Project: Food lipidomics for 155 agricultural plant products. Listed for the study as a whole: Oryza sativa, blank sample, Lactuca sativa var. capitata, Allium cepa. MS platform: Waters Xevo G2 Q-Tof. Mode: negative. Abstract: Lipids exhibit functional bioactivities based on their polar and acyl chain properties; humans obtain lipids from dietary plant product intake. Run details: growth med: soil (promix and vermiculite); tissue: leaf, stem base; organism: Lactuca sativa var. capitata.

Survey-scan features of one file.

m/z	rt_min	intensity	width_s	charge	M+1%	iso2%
691.434	6.48	1.8e2	4	-	-	-
320.713	6.48	1.8e2	4	-	-	-
1008.786	6.48	3.3e2	2	-	-	-
938.537	6.48	2.8e2	2	-	-	-
669.455	6.49	3.8e2	6	-	-	-
123.060	6.49	2.8e2	2	-	-	-
693.450	6.49	6.8e2	4	1	51	-
843.614	6.49	1.5e2	3	-	-	-
868.597	6.50	2.9e2	2	-	-	-
124.055	6.50	1.7e2	3	-	-	-
939.526	6.50	1.5e2	2	-	-	-
937.521	6.50	3.6e2	2	-	-	-
905.671	6.50	2.3e2	1	-	-	-
643.557	6.50	1.8e2	2	-	-	-
863.659	6.50	1.6e2	3	-	-	-
694.440	6.51	4.6e2	3	-	-	-
765.590	6.51	3.6e2	2	-	-	-
845.690	6.51	3.2e2	3	-	-	-
762.604	6.51	3.0e2	3	-	-	-
887.704	6.51	2.0e2	3	-	-	-
799.585	6.51	1.7e2	2	-	-	-
764.616	6.51	4.6e2	6	-	-	-
937.536	6.51	3.3e2	4	-	-	-
144.885	6.51	2.2e2	2	-	-	-
1129.739	6.51	3.2e2	1	-	-	-
1442.902	6.51	2.4e2	2	-	-	-
134.033	6.51	2.2e2	3	-	-	-
791.414	6.51	1.6e2	3	-	-	-
915.693	6.52	5.4e2	2	1	89	-
150.066	6.52	2.7e2	2	-	-	-
868.612	6.52	2.7e2	1	-	-	-
871.644	6.52	2.4e2	2	-	-	-
826.552	6.52	2.0e2	1	-	-	-
678.540	6.52	1.6e2	2	-	-	-
696.485	6.53	3.2e2	2	-	-	-
952.644	6.53	2.8e2	2	-	-	-
881.680	6.53	1.9e2	2	-	-	-
1130.737	6.53	1.6e2	2	-	-	-
951.514	6.53	5.0e2	2	-	-	-
533.494	6.54	6.0e2	2	-	-	-
886.681	6.54	5.8e2	2	-	-	-
672.470	6.54	5.7e2	6	-	-	-
899.697	6.54	3.5e2	7	-	-	-
912.690	6.54	2.5e2	3	-	-	-
197.808	6.54	5.1e2	2	-	-	-
966.645	6.54	2.6e2	2	-	-	-
918.672	6.54	1.6e2	3	-	-	-
714.507	6.54	1.5e2	1	-	-	-
643.551	6.55	5.3e2	3	-	-	-
1006.759	6.55	3.0e2	2	-	-	-
322.720	6.55	2.7e2	2	-	-	-
928.710	6.55	2.6e2	2	-	-	-
571.519	6.55	1.7e2	4	-	-	-
100.935	6.55	6.4e2	2	-	-	-
769.446	6.55	4.7e2	2	-	-	-
517.525	6.55	2.4e2	2	-	-	-
542.533	6.55	1.7e2	2	-	-	-
915.683	6.56	4.0e2	1	-	-	-
868.602	6.56	2.7e2	1	-	-	-
842.584	6.56	2.7e2	6	1	62	-
645.552	6.56	3.8e2	3	-	-	-
1058.794	6.56	3.8e2	4	-	-	-
608.485	6.56	2.3e2	2	-	-	-
137.032	6.56	1.9e2	3	-	-	-
142.883	6.56	1.8e2	2	-	-	-
199.805	6.56	1.5e2	2	-	-	-
917.696	6.57	3.4e2	2	-	-	-
696.665	6.57	3.3e2	2	-	-	-
1442.922	6.57	2.3e2	3	-	-	-
673.463	6.57	1.9e2	3	-	-	-
870.623	6.57	5.9e2	5	-	-	-
197.811	6.57	3.2e2	4	-	-	-
732.645	6.57	2.3e2	2	-	-	-
762.595	6.57	1.8e2	3	-	-	-
900.699	6.57	3.2e2	8	-	-	-
322.713	6.57	2.5e2	2	-	-	-
1034.781	6.57	2.0e2	3	-	-	-
158.977	6.58	6.7e2	3	-	-	-
180.838	6.58	5.6e2	2	-	-	-
887.665	6.58	2.9e2	3	-	-	-
846.701	6.58	1.8e2	1	-	-	-
123.055	6.58	2.4e2	2	-	-	-
148.052	6.58	1.9e2	2	-	-	-
890.672	6.58	1.5e2	2	-	-	-
136.052	6.59	3.8e2	2	-	-	-
644.547	6.59	2.8e2	2	-	-	-
195.808	6.59	2.3e2	1	-	-	-
142.886	6.59	1.9e2	2	-	-	-
1057.790	6.59	6.1e2	7	-	-	-
937.531	6.59	4.8e2	7	-	-	-
758.676	6.59	3.4e2	3	-	-	-
826.628	6.59	1.5e2	2	-	-	-
696.472	6.59	6.2e2	5	-	-	-
730.651	6.59	5.8e2	4	1	50	-
144.881	6.59	4.9e2	2	-	-	-
842.602	6.59	3.2e2	2	-	-	-
587.508	6.60	3.8e2	2	-	-	-
1059.772	6.60	3.8e2	3	-	-	-
792.644	6.60	2.3e2	3	-	-	-
137.011	6.60	1.5e2	4	-	-	-
627.558	6.60	6.0e2	2	1	44	-
134.038	6.60	1.6e2	2	-	-	-
543.538	6.61	4.3e2	5	-	-	-
182.837	6.61	3.7e2	2	-	-	-
643.542	6.61	3.6e2	3	-	-	-
320.709	6.61	1.9e2	2	-	-	-
879.676	6.61	1.7e2	2	-	-	-
696.462	6.61	5.9e2	5	-	-	-
877.673	6.61	5.0e2	4	-	-	-
889.707	6.61	4.8e2	4	-	-	-
322.714	6.61	2.7e2	2	-	-	-
855.674	6.62	3.8e2	2	-	-	-
106.040	6.62	2.5e2	2	-	-	-
697.484	6.62	6.5e2	4	-	-	-
764.615	6.62	4.3e2	3	-	-	-
877.662	6.62	3.8e2	3	1	86	-
694.453	6.62	3.7e2	8	-	-	-
731.640	6.63	4.1e2	2	1	47	-
534.500	6.63	3.9e2	2	-	-	-
137.031	6.63	2.0e2	2	-	-	-
951.517	6.63	2.6e2	4	-	-	-
870.637	6.64	4.4e2	1	1	62	-
928.696	6.64	2.5e2	1	-	-	-
951.503	6.64	2.0e2	2	-	-	-
890.686	6.64	2.9e2	1	-	-	-
879.663	6.64	2.4e2	4	-	-	-
535.510	6.65	1.6e2	2	-	-	-
628.542	6.65	3.9e2	2	-	-	-
937.546	6.65	3.4e2	2	-	-	-
899.682	6.65	1.8e2	3	-	-	-
587.509	6.65	1.5e2	2	-	-	-
740.667	6.66	4.8e2	1	-	-	-
799.673	6.66	4.2e2	2	-	-	-
670.446	6.66	2.3e2	2	-	-	-
134.036	6.66	1.8e2	1	-	-	-
320.721	6.66	1.7e2	2	-	-	-
139.007	6.66	1.6e2	1	-	-	-
772.653	6.67	5.0e2	3	1	76	-
939.525	6.67	3.7e2	2	-	-	-
842.588	6.67	1.7e2	2	-	-	-
322.720	6.67	1.5e2	2	-	-	-
783.685	6.67	2.3e2	3	-	-	-
764.600	6.67	1.9e2	2	-	-	-
930.716	6.67	1.8e2	3	-	-	-
900.690	6.67	1.7e2	2	-	-	-
800.684	6.67	1.8e2	3	-	-	-
561.523	6.68	4.8e2	2	-	-	-
653.577	6.68	3.5e2	2	-	-	-
904.682	6.68	2.5e2	3	-	-	-
800.665	6.68	2.1e2	3	-	-	-
903.679	6.68	1.7e2	1	-	-	-
1057.818	6.68	1.6e2	2	-	-	-
928.690	6.68	2.4e2	2	-	-	-
1009.778	6.69	3.1e2	1	-	-	-
691.435	6.69	2.4e2	3	-	-	-
123.057	6.69	2.2e2	1	-	-	-
694.444	6.69	1.9e2	2	-	-	-
952.524	6.69	1.5e2	2	-	-	-
928.723	6.69	1.4e2	2	-	-	-
915.721	6.69	3.5e2	3	-	-	-
930.705	6.69	2.8e2	2	-	-	-
697.463	6.70	5.9e2	3	-	-	-
916.697	6.70	4.9e2	3	-	-	-
1059.787	6.70	3.8e2	1	-	-	-
144.881	6.70	2.8e2	5	-	-	-
774.646	6.70	1.7e2	2	-	-	-
772.665	6.71	2.6e2	2	-	-	-
199.801	6.71	1.7e2	4	-	-	-
1467.913	6.71	1.7e2	4	-	-	-
1086.798	6.71	2.8e2	2	-	-	-
903.694	6.71	2.0e2	1	-	-	-
148.053	6.71	1.7e2	4	-	-	-
144.878	6.72	1.6e2	3	-	-	-
951.526	6.72	2.8e2	2	-	-	-
124.051	6.72	1.7e2	2	-	-	-
929.707	6.72	1.5e2	2	-	-	-
915.705	6.72	2.9e2	2	-	-	-
180.841	6.73	6.5e2	4	-	-	-
917.707	6.73	1.6e2	1	-	-	-
848.604	6.73	5.0e2	3	1	49	-
793.437	6.73	3.2e2	1	-	-	-
696.469	6.74	4.9e2	4	-	-	-
842.601	6.74	2.4e2	2	-	-	-
870.625	6.74	5.1e2	3	-	-	-
137.010	6.74	2.7e2	2	-	-	-
322.720	6.74	2.5e2	1	-	-	-
691.429	6.74	2.0e2	3	-	-	-
187.941	6.74	1.7e2	2	-	-	-
697.483	6.74	4.4e2	1	-	-	-
914.705	6.75	6.1e2	3	-	-	-
872.619	6.75	1.6e2	3	-	-	-
219.838	6.76	5.3e2	2	-	-	-
195.811	6.76	2.8e2	2	-	-	-
868.603	6.76	2.2e2	2	-	-	-
1441.915	6.76	1.9e2	3	-	-	-
182.839	6.76	1.6e2	1	-	-	-
916.704	6.76	4.5e2	4	-	-	-
942.706	6.76	1.6e2	2	-	-	-
672.472	6.77	4.1e2	2	-	-	-
123.055	6.77	4.0e2	1	-	-	-
804.574	6.77	1.7e2	2	-	-	-
938.546	6.77	3.7e2	2	-	-	-
826.572	6.77	3.0e2	3	-	-	-
221.840	6.77	1.7e2	4	-	-	-
219.850	6.78	1.6e2	2	-	-	-
505.506	6.79	4.0e2	4	-	-	-
144.882	6.79	3.3e2	6	-	-	-
1034.785	6.79	6.4e2	2	-	-	-
937.535	6.79	6.3e2	3	-	-	-
106.042	6.79	1.9e2	3	-	-	-
182.832	6.79	1.5e2	2	-	-	-
136.051	6.79	1.5e2	4	-	-	-
1444.920	6.80	5.7e2	2	-	-	-
506.505	6.80	2.4e2	2	-	-	-
322.714	6.80	2.0e2	4	-	-	-
197.809	6.81	4.9e2	6	-	-	-
1035.803	6.81	4.4e2	6	-	-	-
870.631	6.81	5.2e2	2	-	-	-
195.813	6.81	3.2e2	3	-	-	-
534.497	6.81	2.8e2	6	-	-	-
142.882	6.81	2.5e2	2	-	-	-
187.942	6.81	1.5e2	2	-	-	-
1443.946	6.82	6.7e2	3	-	-	-
1442.920	6.82	2.2e2	4	-	-	-
201.954	6.82	2.0e2	2	-	-	-
134.036	6.82	1.9e2	2	-	-	-
914.667	6.83	3.0e2	2	-	-	-
915.697	6.83	3.2e2	3	-	-	-
942.724	6.83	2.4e2	2	-	-	-
123.061	6.83	2.0e2	2	-	-	-
673.468	6.83	2.8e2	4	-	-	-
130.042	6.83	1.7e2	5	-	-	-
199.806	6.84	2.2e2	2	-	-	-
142.876	6.84	1.6e2	2	-	-	-
1059.842	6.84	2.9e2	1	-	-	-
125.032	6.84	1.8e2	2	-	-	-
1467.922	6.85	2.0e2	5	-	-	-
320.721	6.85	1.8e2	3	-	-	-
870.622	6.85	5.0e2	1	-	-	-
106.042	6.85	2.1e2	3	-	-	-
693.455	6.86	6.8e2	1	-	-	-
914.699	6.86	3.6e2	1	-	-	-
764.617	6.86	2.6e2	2	1	45	-
148.050	6.86	1.6e2	3	-	-	-
109.043	6.86	6.7e2	2	-	-	-
697.468	6.86	4.2e2	2	-	-	-
1448.949	6.86	2.7e2	2	-	-	-
951.552	6.86	1.5e2	3	-	-	-
1061.794	6.87	5.8e2	3	-	-	-
694.449	6.87	3.4e2	4	-	-	-
845.711	6.87	2.9e2	2	-	-	-
1034.817	6.88	3.4e2	1	-	-	-
1035.808	6.88	1.5e2	2	-	-	-
480.482	6.88	5.3e2	2	-	-	-
763.601	6.88	3.1e2	3	1	41	-
180.837	6.88	5.8e2	3	-	-	-
699.490	6.88	4.1e2	2	-	-	-
942.723	6.88	2.0e2	2	-	-	-
1543.928	6.88	1.8e2	2	1	66	-
134.892	6.88	1.7e2	1	-	-	-
369.302	6.88	1.6e2	3	-	-	-
945.534	6.89	1.9e2	1	-	-	-
943.712	6.89	1.6e2	4	-	-	-
783.692	6.89	3.5e2	1	-	-	-
766.688	6.89	3.1e2	3	1	60	-
845.702	6.89	2.0e2	1	-	-	-
793.418	6.89	1.8e2	2	-	-	-
694.457	6.90	3.5e2	1	-	-	-
137.007	6.90	2.2e2	1	-	-	-
120.059	6.90	1.8e2	3	-	-	-
1059.810	6.90	2.3e2	1	-	-	-
672.466	6.91	6.3e2	2	-	-	-
1443.932	6.91	5.9e2	2	-	-	-
533.498	6.91	3.2e2	3	-	-	-
142.883	6.91	2.7e2	3	-	-	-
199.807	6.91	2.3e2	2	-	-	-
1467.918	6.91	2.3e2	3	-	-	-
842.591	6.91	2.2e2	5	-	-	-
224.894	6.91	1.7e2	2	-	-	-
144.881	6.91	3.8e2	2	-	-	-
769.447	6.92	3.0e2	2	-	-	-
322.713	6.92	2.2e2	3	-	-	-
802.554	6.92	2.0e2	1	-	-	-
696.478	6.93	3.3e2	2	-	-	-
871.633	6.93	2.5e2	1	-	-	-
123.056	6.93	2.3e2	1	-	-	-
320.721	6.93	1.8e2	2	-	-	-
756.456	6.93	1.8e2	2	-	-	-
580.583	6.94	2.9e2	2	-	-	-
843.601	6.94	1.6e2	3	-	-	-
1447.960	6.94	5.7e2	2	-	-	-
791.400	6.94	2.3e2	1	-	-	-
106.040	6.94	1.8e2	2	-	-	-
937.531	6.95	4.2e2	5	-	-	-
1124.875	6.95	1.6e2	2	-	-	-
579.575	6.95	4.7e2	1	-	-	-
915.717	6.95	2.1e2	1	-	-	-
134.041	6.96	2.2e2	2	-	-	-
142.881	6.96	2.0e2	3	-	-	-
670.458	6.96	1.9e2	2	-	-	-
682.612	6.96	5.7e2	1	-	-	-
123.057	6.97	3.2e2	1	-	-	-
915.677	6.97	2.3e2	3	-	-	-
148.055	6.97	2.3e2	1	-	-	-
1468.928	6.97	1.8e2	3	-	-	-
802.574	6.97	1.8e2	3	-	-	-
669.448	6.97	2.6e2	1	-	-	-
599.545	6.97	2.0e2	1	-	-	-
693.449	6.98	6.5e2	6	-	-	-
144.878	6.98	4.3e2	2	-	-	-
533.500	6.98	2.8e2	1	-	-	-
142.885	6.98	2.6e2	4	-	-	-
842.596	6.98	2.5e2	2	-	-	-
199.807	6.98	2.2e2	1	-	-	-
159.978	6.98	1.9e2	2	-	-	-
1447.931	6.98	5.0e2	2	-	-	-
485.277	6.98	2.2e2	2	-	-	-
106.040	6.98	1.7e2	3	-	-	-
697.483	6.98	4.0e2	4	-	-	-
691.436	6.98	2.8e2	2	-	-	-
672.590	6.98	2.1e2	1	-	-	-
187.945	6.98	1.8e2	3	-	-	-
942.714	6.98	1.7e2	2	-	-	-
769.416	6.99	3.2e2	1	-	-	-
127.049	6.99	1.8e2	3	-	-	-
951.526	7.00	4.1e2	1	-	-	-
673.560	7.00	3.1e2	3	-	-	-
696.475	7.00	2.8e2	2	-	-	-
137.007	7.00	1.5e2	3	-	-	-
1037.818	7.00	1.7e2	3	-	-	-
1467.923	7.01	2.8e2	1	-	-	-
694.457	7.01	2.6e2	2	-	-	-
913.696	7.01	2.1e2	1	-	-	-
669.457	7.01	4.1e2	4	-	-	-
197.809	7.02	5.8e2	4	-	-	-
669.438	7.02	4.8e2	2	-	-	-
599.548	7.02	4.8e2	2	-	-	-
938.536	7.02	3.8e2	3	-	-	-
144.882	7.03	2.2e2	1	-	-	-
673.479	7.03	1.8e2	2	-	-	-
914.700	7.03	2.3e2	2	-	-	-
187.943	7.03	2.0e2	3	-	-	-
942.719	7.03	1.9e2	2	-	-	-
793.609	7.03	4.5e2	3	-	-	-
673.565	7.03	2.6e2	1	-	-	-
770.437	7.04	1.8e2	2	-	-	-
951.510	7.04	5.9e2	2	1	27	-
793.625	7.04	5.8e2	2	-	-	-
1443.931	7.04	4.6e2	2	-	-	-
600.544	7.04	2.4e2	2	-	-	-
1448.952	7.05	4.4e2	3	-	-	-
197.812	7.05	3.6e2	3	-	-	-
938.557	7.05	1.4e2	1	-	-	-
916.713	7.05	2.3e2	2	-	-	-
842.573	7.05	2.2e2	1	-	-	-
769.420	7.05	1.8e2	2	-	-	-
1444.919	7.06	3.0e2	2	-	-	-
144.886	7.06	2.5e2	1	-	-	-
698.597	7.06	2.0e2	3	-	-	-
671.579	7.06	6.9e2	2	-	-	-
826.620	7.06	2.6e2	1	-	-	-
144.881	7.07	3.4e2	2	-	-	-
768.726	7.07	1.6e2	3	-	-	-
938.537	7.08	2.5e2	4	-	-	-
142.880	7.08	2.0e2	4	-	-	-
793.619	7.08	6.1e2	1	-	-	-
674.477	7.08	2.1e2	2	-	-	-
795.620	7.08	6.2e2	2	-	-	-
691.443	7.08	3.6e2	2	-	-	-
320.721	7.08	2.5e2	3	-	-	-
699.495	7.08	2.0e2	3	-	-	-
1469.950	7.08	1.8e2	2	-	-	-
195.812	7.09	5.3e2	4	-	-	-
1037.792	7.09	4.0e2	2	-	-	-
694.463	7.09	3.3e2	4	-	-	-
180.838	7.10	6.1e2	2	-	-	-
123.057	7.10	3.3e2	1	-	-	-
142.883	7.10	3.3e2	1	-	-	-
870.628	7.10	2.9e2	1	-	-	-
127.057	7.10	1.9e2	2	-	-	-
696.467	7.10	6.0e2	10	-	-	-
1444.947	7.10	3.4e2	4	-	-	-
106.042	7.10	2.2e2	3	-	-	-
187.940	7.10	1.5e2	2	-	-	-
795.635	7.10	6.6e2	5	-	-	-
197.808	7.10	6.0e2	2	-	-	-
937.544	7.10	3.5e2	2	-	-	-
645.566	7.11	6.7e2	3	-	-	-
647.568	7.11	2.2e2	4	-	-	-
954.523	7.11	1.9e2	2	-	-	-
1422.967	7.11	1.5e2	2	-	-	-
842.580	7.12	3.7e2	3	-	-	-
646.554	7.12	1.9e2	3	-	-	-
134.897	7.12	3.6e2	2	-	-	-
197.813	7.12	3.4e2	2	-	-	-
680.560	7.12	3.3e2	2	-	-	-
322.714	7.12	1.9e2	1	-	-	-
905.697	7.12	1.9e2	2	-	-	-
1449.948	7.13	6.4e2	3	-	-	-
795.619	7.13	5.0e2	2	-	-	-
